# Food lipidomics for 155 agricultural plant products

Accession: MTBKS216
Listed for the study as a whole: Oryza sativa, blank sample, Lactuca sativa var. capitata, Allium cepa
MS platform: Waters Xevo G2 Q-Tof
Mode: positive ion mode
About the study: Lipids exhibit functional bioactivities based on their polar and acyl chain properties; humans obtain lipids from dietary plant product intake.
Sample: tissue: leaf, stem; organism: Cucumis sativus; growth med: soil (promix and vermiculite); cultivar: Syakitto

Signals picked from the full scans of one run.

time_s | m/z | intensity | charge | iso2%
384 | 155.116 | 5.8e2 | - | -
384 | 171.148 | 5.7e2 | - | -
384 | 713.499 | 5.7e2 | - | -
384 | 595.470 | 3.5e2 | - | -
385 | 783.658 | 1.7e3 | - | -
385 | 737.471 | 1.1e3 | - | -
385 | 784.583 | 1.0e3 | - | -
385 | 581.447 | 7.8e2 | - | -
385 | 779.536 | 5.6e2 | 2 | -
385 | 840.675 | 5.0e2 | - | -
385 | 1466.945 | 4.3e2 | - | -
385 | 251.178 | 3.8e2 | - | -
385 | 826.633 | 3.8e2 | - | -
385 | 873.273 | 3.7e2 | - | -
386 | 791.476 | 1.4e3 | - | -
386 | 391.278 | 1.1e3 | - | -
386 | 789.476 | 8.8e2 | - | -
386 | 882.673 | 4.5e2 | - | -
386 | 695.457 | 3.5e2 | - | -
387 | 461.379 | 1.0e3 | - | -
389 | 690.486 | 6.3e2 | - | -
389 | 785.647 | 4.4e2 | - | -
389 | 909.533 | 3.9e2 | - | -
390 | 581.438 | 1.7e3 | 1 | -
390 | 846.702 | 1.6e3 | 1 | 29
390 | 190.954 | 6.9e2 | - | -
390 | 129.101 | 4.5e2 | - | -
390 | 914.762 | 4.1e2 | - | -
390 | 702.634 | 3.8e2 | - | -
391 | 860.740 | 1.0e3 | - | -
391 | 646.591 | 8.9e2 | - | -
391 | 750.635 | 7.9e2 | 1 | -
391 | 897.694 | 6.3e2 | - | -
391 | 786.612 | 4.0e2 | - | -
392 | 829.707 | 1.4e3 | - | -
392 | 830.668 | 1.0e3 | - | -
392 | 759.554 | 6.2e2 | - | -
392 | 823.665 | 5.1e2 | - | -
393 | 1460.979 | 1.4e3 | - | -
393 | 778.535 | 1.4e3 | - | -
393 | 749.621 | 1.0e3 | - | -
393 | 706.622 | 7.6e2 | - | -
393 | 772.280 | 7.5e2 | 1 | -
393 | 569.423 | 3.9e2 | - | -
393 | 551.542 | 3.5e2 | - | -
394 | 896.708 | 9.9e2 | - | -
394 | 1051.839 | 9.1e2 | - | -
394 | 413.793 | 7.0e2 | - | -
394 | 765.616 | 6.9e2 | - | -
394 | 895.553 | 6.9e2 | - | -
394 | 183.148 | 5.5e2 | - | -
394 | 812.659 | 4.3e2 | - | -
394 | 279.159 | 3.9e2 | - | -
395 | 149.931 | 1.5e3 | - | -
395 | 190.959 | 9.6e2 | - | -
395 | 1436.961 | 8.2e2 | 1 | -
395 | 781.629 | 6.6e2 | - | -
395 | 652.656 | 6.5e2 | - | -
395 | 884.725 | 6.1e2 | 1 | -
395 | 711.479 | 5.0e2 | - | -
395 | 748.614 | 4.8e2 | - | -
395 | 167.033 | 3.6e2 | - | -
396 | 589.519 | 1.3e3 | 1 | -
396 | 872.728 | 8.7e2 | - | -
396 | 1436.979 | 8.1e2 | 1 | -
396 | 884.742 | 6.7e2 | - | -
396 | 156.135 | 6.6e2 | - | -
396 | 155.120 | 4.2e2 | - | -
396 | 1055.782 | 3.7e2 | - | -
396 | 1445.946 | 1.1e3 | 1 | -
396 | 1437.953 | 9.2e2 | - | -
396 | 873.714 | 6.1e2 | - | -
397 | 780.554 | 1.6e3 | - | -
397 | 697.703 | 1.2e3 | 1 | -
397 | 710.479 | 1.1e3 | - | -
397 | 758.554 | 1.1e3 | - | -
397 | 1033.834 | 5.0e2 | - | -
397 | 1466.943 | 3.9e2 | - | -
397 | 156.141 | 3.6e2 | - | -
398 | 1445.973 | 1.3e3 | - | -
398 | 846.686 | 1.3e3 | - | -
398 | 689.514 | 7.3e2 | - | -
398 | 825.689 | 5.7e2 | - | -
398 | 874.558 | 5.6e2 | - | -
398 | 573.480 | 4.5e2 | - | -
398 | 1420.930 | 3.8e2 | - | -
398 | 871.712 | 3.8e2 | - | -
398 | 897.725 | 3.6e2 | - | -
398 | 872.717 | 8.6e2 | - | -
398 | 1468.928 | 6.7e2 | 1 | -
398 | 689.488 | 6.4e2 | - | -
398 | 1032.815 | 6.2e2 | - | -
398 | 207.159 | 5.2e2 | - | -
398 | 429.313 | 4.0e2 | - | -
399 | 581.464 | 9.1e2 | - | -
399 | 1447.943 | 7.6e2 | - | -
399 | 824.676 | 6.8e2 | - | -
399 | 760.575 | 6.1e2 | - | -
399 | 1467.948 | 5.9e2 | - | -
399 | 823.683 | 4.8e2 | - | -
